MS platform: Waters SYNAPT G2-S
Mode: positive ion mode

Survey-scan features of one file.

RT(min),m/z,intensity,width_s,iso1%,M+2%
0.40,306.278,3.3e3,7,-,-
0.40,137.133,3.3e3,8,-,-
0.40,483.343,3.2e3,10,39,-
0.40,352.192,3.0e3,7,-,-
0.40,123.117,2.9e3,7,-,-
0.40,516.242,2.8e3,7,43,-
0.40,109.101,2.8e3,8,-,-
0.40,381.296,2.6e3,7,-,-
0.40,309.242,2.4e3,7,-,-
0.40,473.317,2.4e3,8,-,-
0.40,353.266,2.4e3,7,-,-
0.40,423.324,2.3e3,9,-,-
0.40,78.034,2.3e3,4,-,-
0.40,298.310,2.2e3,7,-,-
0.40,360.323,2.1e3,7,-,-
0.40,283.140,2.1e3,6,-,-
0.40,277.109,2.1e3,5,-,-
0.40,329.122,2.0e3,9,-,-
0.40,247.144,2.0e3,5,-,-
0.40,411.322,2.0e3,10,-,-
0.40,708.509,2.0e3,7,60,-
0.40,297.099,2.0e3,5,-,-
0.40,307.225,2.0e3,8,-,-
0.40,256.263,1.9e3,7,-,-
0.40,130.958,1.9e3,9,-,-
0.40,91.054,1.9e3,9,-,-
0.40,166.986,1.8e3,5,-,-
0.40,311.203,1.8e3,7,-,-
0.40,100.957,1.7e3,9,-,-
0.40,848.513,1.7e3,8,-,-
0.40,159.117,1.7e3,10,-,-
0.40,118.065,1.7e3,13,-,-
0.40,479.312,1.7e3,8,-,-
0.40,313.218,1.6e3,8,-,-
0.40,329.146,1.6e3,9,-,-
0.40,457.330,1.6e3,8,-,-
0.40,555.298,1.5e3,8,-,-
0.40,331.049,1.5e3,6,-,-
0.40,152.016,1.5e3,4,-,-
0.40,530.232,1.5e3,7,-,-
